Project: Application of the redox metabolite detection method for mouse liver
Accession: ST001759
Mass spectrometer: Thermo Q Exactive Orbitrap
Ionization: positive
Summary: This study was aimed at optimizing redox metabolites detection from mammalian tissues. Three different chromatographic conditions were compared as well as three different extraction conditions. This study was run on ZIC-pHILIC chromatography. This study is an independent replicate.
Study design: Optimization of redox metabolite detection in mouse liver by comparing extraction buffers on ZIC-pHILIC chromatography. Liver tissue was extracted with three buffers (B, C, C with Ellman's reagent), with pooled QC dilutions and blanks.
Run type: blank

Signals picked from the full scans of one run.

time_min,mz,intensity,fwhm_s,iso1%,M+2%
6.05,371.162,2.6e4,29,-,-
6.05,223.064,2.2e4,75,-,-
6.05,411.178,2.1e4,20,-,-
6.05,183.138,2.0e4,47,-,-
6.07,250.891,2.2e4,29,-,-
6.07,823.756,2.1e4,9,-,-
6.07,191.128,1.8e4,27,-,-
6.07,212.033,1.8e4,18,-,-
6.07,294.206,1.7e4,14,-,-
6.07,128.143,1.6e4,18,-,-
6.10,99.055,2.6e4,56,-,-
6.10,153.127,2.4e4,23,-,-
6.10,213.185,2.2e4,20,-,-
6.10,81.045,1.7e4,11,-,-
6.10,182.009,1.7e4,8,-,-
6.10,191.111,1.6e4,14,-,-
6.13,128.071,2.6e4,149,-,-
6.13,243.936,2.2e4,33,-,-
6.13,178.131,1.9e4,12,-,-
6.13,321.913,1.7e4,23,-,-
6.18,425.214,2.5e4,77,-,-
6.18,193.159,2.5e4,41,-,-
6.18,288.253,2.2e4,20,-,-
6.18,794.720,2.1e4,11,-,-
6.18,425.287,2.0e4,20,-,-
6.20,179.997,2.5e4,24,-,-
6.20,682.596,2.3e4,27,-,-
6.20,378.357,2.3e4,36,-,-
6.20,416.214,2.2e4,12,-,-
6.20,111.092,2.1e4,17,-,-
6.20,209.165,1.9e4,18,-,-
6.20,125.037,1.7e4,27,-,-
6.20,218.936,1.7e4,14,-,-
6.23,150.091,2.1e4,17,-,-
6.23,377.326,1.9e4,12,-,-
6.25,136.076,2.6e4,84,-,-
6.25,346.310,2.1e4,53,-,-
6.25,293.195,1.9e4,36,-,-
6.25,304.205,1.8e4,12,-,-
6.28,195.088,2.2e4,57,-,-
6.28,201.160,1.9e4,12,-,-
6.30,589.449,2.5e4,17,-,-
6.30,116.016,2.5e4,14,-,-
6.30,101.107,2.2e4,12,-,-
6.30,221.074,2.1e4,53,-,-
6.30,251.070,1.9e4,38,-,-
6.30,278.247,1.8e4,17,-,-
6.33,249.206,2.5e4,33,-,-
6.33,601.522,2.3e4,44,-,-
6.33,91.054,2.1e4,12,-,-
6.33,292.284,2.1e4,42,-,-
6.33,833.239,1.9e4,8,-,-
6.33,145.986,1.9e4,8,-,-
6.33,106.086,1.9e4,23,-,-
6.35,490.400,2.3e4,59,-,-
6.35,417.376,2.2e4,41,-,-
6.35,539.162,2.1e4,9,-,-
6.35,251.089,1.9e4,14,-,-
6.35,478.389,1.9e4,18,-,-
6.38,222.112,2.5e4,15,-,-
6.38,122.060,2.4e4,41,-,-
6.38,262.143,2.1e4,11,-,-
6.38,88.022,1.6e4,6,-,-
6.38,351.329,1.4e4,15,-,-
6.40,200.128,2.0e4,11,-,-
6.40,300.201,1.9e4,26,-,-
6.43,235.154,2.6e4,14,-,-
6.43,294.206,1.8e4,11,-,-
6.45,557.246,2.6e4,18,-,-
6.45,177.112,2.6e4,74,-,-
6.45,74.099,2.4e4,11,-,-
6.45,79.021,1.9e4,12,-,-
6.45,370.431,1.7e4,12,-,-
6.45,111.092,1.6e4,11,-,-
6.45,154.123,1.5e4,17,-,-
6.48,164.136,2.4e4,84,-,-
6.48,135.044,2.2e4,21,-,-
6.48,230.175,2.1e4,23,-,-
6.48,213.185,2.0e4,32,-,-
6.48,580.322,2.0e4,29,-,-
6.48,760.218,1.9e4,8,-,-
6.48,131.118,1.9e4,30,-,-
6.50,337.143,2.6e4,86,-,-
6.50,425.287,2.3e4,42,-,-
6.50,194.154,2.1e4,33,-,-
6.50,144.102,2.1e4,29,-,-
6.50,657.585,2.0e4,33,-,-
6.53,333.146,2.6e4,130,-,-
6.53,284.294,2.3e4,47,-,-
6.53,195.138,2.2e4,12,-,-
6.53,221.138,2.0e4,39,-,-
6.53,120.972,1.9e4,9,-,-
6.53,170.154,1.9e4,29,-,-
6.53,273.253,1.7e4,9,-,-
6.53,158.081,1.5e4,8,-,-
6.55,157.122,2.4e4,242,-,-
6.55,116.016,2.1e4,15,-,-
6.58,601.522,2.0e4,20,-,-
6.58,352.305,1.4e4,23,-,-
6.60,74.098,2.6e4,21,-,-
6.60,626.535,1.7e4,11,-,-
6.63,235.154,2.3e4,44,-,-
6.63,494.352,2.2e4,29,-,-
6.63,144.175,2.0e4,15,-,-
6.63,101.107,1.6e4,9,-,-
6.65,220.177,2.6e4,84,-,-
6.65,220.199,1.7e4,20,-,-
6.68,131.086,2.0e4,29,-,-
6.68,223.096,2.0e4,33,-,-
6.68,259.190,1.8e4,8,-,-
6.68,275.164,1.7e4,15,-,-
6.70,223.064,2.4e4,41,-,-
6.70,540.447,2.3e4,12,-,-
6.70,165.113,2.2e4,9,-,-
6.70,178.131,2.2e4,32,-,-
6.70,218.936,2.1e4,20,-,-
6.70,182.009,1.8e4,26,-,-
6.73,227.175,2.2e4,15,-,-
6.73,121.101,2.1e4,35,-,-
6.73,416.214,2.0e4,23,-,-
6.75,539.163,2.0e4,33,-,-
6.75,212.033,1.9e4,23,-,-
6.75,210.112,1.8e4,6,-,-
6.78,195.138,2.1e4,8,-,-
6.78,376.305,1.9e4,12,-,-
6.78,200.128,1.6e4,15,-,-
6.80,159.065,2.0e4,14,-,-
6.80,193.122,1.9e4,14,-,-
6.80,157.086,1.8e4,21,-,-
6.83,848.767,2.6e4,9,-,-
6.83,760.219,2.4e4,23,-,-
6.83,174.112,2.4e4,39,-,-
6.83,140.107,2.2e4,53,-,-
6.83,111.092,1.7e4,29,-,-
6.83,81.045,1.7e4,14,-,-
6.85,288.253,2.0e4,18,-,-
6.85,79.021,1.9e4,29,-,-
6.85,321.913,1.9e4,24,-,-
6.85,151.075,1.7e4,26,-,-
6.85,626.534,1.7e4,14,-,-
6.85,404.858,1.6e4,15,-,-
6.85,157.028,1.6e4,14,-,-
6.88,177.112,2.4e4,45,-,-
6.88,74.060,2.4e4,20,-,-
6.88,229.199,2.3e4,44,-,-
6.88,208.938,1.5e4,18,-,-
6.90,537.355,2.6e4,163,-,-
6.90,131.086,2.2e4,27,-,-
6.90,410.186,2.1e4,14,-,-
6.90,229.086,1.9e4,29,-,-
6.90,222.098,1.8e4,17,-,-
6.90,654.565,1.8e4,11,-,-
6.93,449.293,2.6e4,53,-,-
6.93,179.997,1.8e4,9,-,-
6.93,116.071,1.7e4,12,-,-
6.95,153.127,2.6e4,45,-,-
6.95,490.401,2.5e4,72,-,-
6.95,72.081,2.5e4,33,-,-
6.95,334.338,2.4e4,51,-,-
6.95,106.086,2.3e4,35,-,-
6.95,111.117,2.2e4,12,-,-
6.95,137.096,2.0e4,27,-,-
6.95,270.279,2.0e4,41,-,-
6.95,150.091,1.4e4,11,-,-
6.98,439.381,2.1e4,32,-,-
6.98,293.195,1.6e4,11,-,-
6.98,369.351,1.3e4,8,-,-
7.00,155.047,2.1e4,27,-,-
7.00,254.175,2.1e4,26,-,-
7.00,71.085,1.3e4,6,-,-
7.03,658.509,2.1e4,21,-,-
7.03,185.165,1.9e4,26,-,-
7.03,601.522,1.8e4,12,-,-
7.06,388.342,2.6e4,56,-,-
7.06,156.102,2.6e4,109,-,-
7.06,319.078,2.2e4,32,-,-
7.06,195.138,2.0e4,27,-,-
7.06,136.112,1.7e4,23,-,-
7.08,489.361,2.4e4,53,-,-
7.08,360.977,2.3e4,57,-,-
7.08,218.895,2.0e4,8,-,-
7.08,441.297,1.7e4,15,-,-
7.08,663.452,1.7e4,9,-,-
7.08,476.198,1.7e4,14,-,-
7.08,154.134,1.6e4,18,-,-
7.08,213.185,1.6e4,20,-,-
7.08,145.985,1.6e4,27,-,-
7.11,425.214,2.4e4,30,-,-
7.11,147.169,2.1e4,30,-,-
7.11,211.180,2.1e4,81,-,-
7.11,259.190,1.8e4,9,-,-
7.11,151.075,1.5e4,9,-,-
7.13,133.101,1.8e4,18,-,-
7.13,294.206,1.8e4,24,-,-
7.16,329.159,2.4e4,21,-,-
7.16,416.214,2.4e4,14,-,-
7.16,144.175,2.0e4,27,-,-
7.16,410.186,1.9e4,24,-,-
7.16,848.767,1.8e4,14,-,-
7.16,150.091,1.8e4,11,-,-
7.16,510.311,1.5e4,11,-,-
7.18,363.310,2.2e4,15,-,-
7.18,221.117,1.7e4,12,-,-
7.21,665.465,2.6e4,87,-,-
7.21,127.075,2.6e4,54,-,-
7.21,300.201,2.4e4,15,-,-
7.21,760.218,2.1e4,27,-,-
7.21,243.936,2.0e4,15,-,-
7.21,100.039,1.9e4,17,-,-
7.21,878.813,1.8e4,29,-,-
7.21,144.102,1.7e4,24,-,-
7.21,159.065,1.7e4,15,-,-
7.21,103.956,1.7e4,11,-,-
7.21,200.128,1.5e4,12,-,-
7.23,227.200,2.1e4,20,-,-
7.23,135.044,1.8e4,41,-,-
7.23,193.122,1.7e4,9,-,-
7.23,179.997,1.6e4,12,-,-
7.26,251.070,2.3e4,48,-,-
7.26,408.368,2.2e4,24,-,-
7.26,230.175,2.1e4,8,-,-
7.26,262.165,2.1e4,21,-,-
7.26,183.138,2.1e4,50,-,-
7.26,252.188,1.7e4,11,-,-
7.28,600.467,2.3e4,32,-,-
7.28,195.088,2.1e4,44,-,-
7.28,136.076,2.0e4,27,-,-
7.28,187.133,1.9e4,21,-,-
7.28,242.284,1.8e4,20,-,-
7.28,143.082,1.5e4,15,-,-
7.31,686.200,2.6e4,124,-,-
7.31,191.111,2.1e4,21,-,-
7.31,156.991,2.0e4,32,-,-
7.31,293.196,1.9e4,14,-,-
7.31,157.029,1.4e4,9,-,-
7.33,425.214,2.5e4,36,-,-
7.33,262.144,2.3e4,11,-,-
7.33,654.566,2.2e4,11,-,-
7.33,378.357,1.6e4,12,-,-
7.36,275.164,2.1e4,12,-,-
7.36,444.405,1.5e4,14,-,-
7.38,126.091,2.5e4,75,-,-
7.38,125.038,2.1e4,18,-,-
7.38,404.859,2.0e4,65,-,-
7.41,658.508,2.6e4,18,-,-
7.41,601.522,2.3e4,15,-,-
7.41,292.284,2.3e4,15,-,-
7.41,284.331,2.2e4,39,-,-
7.41,75.094,2.2e4,39,-,-
7.41,91.054,2.2e4,94,-,-
7.41,125.107,2.1e4,27,-,-
7.41,416.214,1.9e4,9,-,-
7.41,527.434,1.9e4,15,-,-
7.41,550.217,1.9e4,47,-,-
7.41,96.044,1.9e4,18,-,-
7.41,111.092,1.8e4,26,-,-
7.41,220.199,1.7e4,6,-,-
7.43,99.055,2.2e4,71,-,-
7.43,129.957,2.0e4,12,-,-
7.43,321.913,2.0e4,32,-,-
7.43,196.126,1.9e4,35,-,-
7.43,371.162,1.9e4,57,-,-
7.43,235.154,1.8e4,29,-,-
7.43,201.160,1.7e4,15,-,-
7.43,253.923,1.3e4,8,-,-
7.46,222.112,2.5e4,178,-,-
7.46,249.206,1.9e4,12,-,-
7.48,87.044,1.6e4,24,-,-
7.51,182.009,1.9e4,32,-,-
7.53,329.159,2.2e4,23,-,-
7.53,221.074,2.1e4,32,-,-
7.53,164.107,1.6e4,11,-,-
7.56,494.353,2.5e4,103,-,-
7.56,354.124,2.4e4,23,-,-
7.56,305.303,2.3e4,41,-,-
7.56,250.051,2.1e4,17,-,-
7.56,179.128,1.9e4,47,-,-
7.58,234.134,1.9e4,11,-,-
7.58,141.066,1.8e4,12,-,-
7.58,848.768,1.6e4,11,-,-
7.61,118.065,2.3e4,83,-,-
7.61,374.903,1.8e4,12,-,-
7.61,227.200,1.4e4,15,-,-
7.63,116.071,1.9e4,36,-,-
7.63,157.086,1.9e4,36,-,-
7.63,300.201,1.8e4,27,-,-
7.63,262.143,1.7e4,12,-,-
7.63,220.199,1.6e4,11,-,-
7.66,300.885,2.2e4,27,-,-
7.66,439.381,1.7e4,17,-,-
7.66,221.138,1.6e4,14,-,-
7.68,338.341,2.4e4,50,-,-
7.68,539.163,2.2e4,24,-,-
7.68,284.294,2.2e4,27,-,-
7.68,88.022,2.2e4,21,-,-
7.68,294.206,2.2e4,11,-,-
7.71,125.038,2.2e4,14,-,-
7.71,270.279,1.7e4,47,-,-
7.73,166.064,1.9e4,11,-,-
7.76,243.936,2.0e4,18,-,-
7.76,317.149,2.0e4,14,-,-
7.76,259.190,2.0e4,12,-,-
7.76,187.133,1.6e4,18,-,-
7.76,380.874,1.6e4,17,-,-
7.78,377.325,1.8e4,14,-,-
7.78,197.117,1.5e4,14,-,-
7.81,471.105,2.6e4,51,-,-
7.81,159.138,2.2e4,86,-,-
7.81,140.107,2.1e4,26,-,-
7.81,189.149,2.1e4,45,-,-
7.81,229.199,1.9e4,9,-,-
7.81,477.397,1.8e4,18,-,-
7.81,509.323,1.8e4,17,-,-
7.81,250.051,1.7e4,14,-,-
7.81,175.112,1.6e4,12,-,-
7.81,272.258,1.5e4,23,-,-
7.83,125.038,2.2e4,15,-,-
7.83,191.111,1.8e4,24,-,-
7.83,294.264,1.7e4,20,-,-
7.83,100.024,1.6e4,35,-,-
7.86,464.144,2.3e4,163,-,-
7.86,143.082,2.2e4,48,-,-
7.86,193.122,2.2e4,9,-,-
7.86,293.196,1.9e4,8,-,-
7.86,230.175,1.9e4,59,-,-
7.86,210.112,1.4e4,14,-,-
7.91,535.265,2.4e4,44,-,-
7.91,151.075,2.2e4,15,-,-
7.91,180.102,1.7e4,15,-,-
7.94,760.219,2.0e4,27,-,-
7.94,360.977,1.9e4,42,-,-
7.94,876.798,1.9e4,20,-,-
7.94,153.127,1.9e4,38,-,-
7.94,213.185,1.7e4,14,-,-
7.94,478.389,1.7e4,12,-,-
7.94,369.351,1.5e4,17,-,-
7.96,166.065,1.7e4,14,-,-
7.96,150.091,1.7e4,17,-,-
7.96,275.164,1.7e4,8,-,-
7.96,341.397,1.6e4,9,-,-
7.96,88.112,1.6e4,17,-,-
7.96,111.117,1.6e4,14,-,-
7.96,127.050,1.3e4,11,-,-
7.99,408.368,2.4e4,36,-,-
7.99,170.118,2.3e4,92,-,-
7.99,284.331,1.9e4,15,-,-
7.99,159.065,1.9e4,17,-,-
7.99,232.075,1.7e4,15,-,-
7.99,416.214,1.5e4,8,-,-
7.99,201.148,1.5e4,12,-,-
8.01,109.101,2.6e4,69,-,-
8.01,354.285,2.3e4,20,-,-
8.01,193.159,2.1e4,97,-,-
8.01,698.253,2.0e4,12,-,-
8.01,125.038,1.9e4,11,-,-
8.01,283.225,1.9e4,39,-,-
8.01,337.143,1.8e4,8,-,-
8.01,262.143,1.3e4,21,-,-
8.04,131.118,2.6e4,97,-,-
8.04,223.096,2.3e4,60,-,-
8.04,684.612,2.2e4,11,-,-
8.04,388.342,2.0e4,20,-,-
8.04,752.513,1.8e4,9,-,-
8.04,103.131,1.8e4,6,-,-
8.04,414.850,1.7e4,26,-,-
8.04,130.050,1.5e4,42,-,-
8.04,234.134,1.4e4,20,-,-
8.06,279.180,2.4e4,35,-,-
8.06,79.021,2.2e4,106,-,-
8.06,334.338,2.0e4,23,-,-
8.06,116.071,1.9e4,38,-,-
8.06,227.200,1.8e4,45,-,-
8.06,159.149,1.7e4,33,-,-
8.06,702.535,1.7e4,14,-,-
8.06,166.086,1.6e4,14,-,-
8.09,128.071,2.0e4,21,-,-
8.09,343.895,1.8e4,23,-,-
8.11,136.112,1.8e4,12,-,-
8.14,417.376,1.4e4,14,-,-
8.14,71.085,1.3e4,11,-,-
8.16,198.185,1.8e4,14,-,-
8.16,170.165,1.7e4,9,-,-
8.16,280.175,1.5e4,14,-,-
8.19,396.916,2.2e4,29,-,-
8.19,354.124,2.1e4,29,-,-
8.19,314.146,2.0e4,30,-,-
8.19,146.926,1.9e4,23,-,-
8.19,686.200,1.8e4,11,-,-
8.19,195.088,1.4e4,11,-,-
8.21,125.038,2.4e4,14,-,-
8.21,151.075,1.8e4,23,-,-
8.21,121.101,1.6e4,24,-,-
8.21,137.025,1.6e4,20,-,-
8.24,208.133,2.4e4,27,-,-
8.24,425.363,1.9e4,8,-,-
8.24,284.867,1.4e4,17,-,-
8.26,256.175,1.9e4,29,-,-
8.29,539.163,2.3e4,35,-,-
8.31,425.214,2.2e4,30,-,-
8.31,87.044,2.1e4,12,-,-
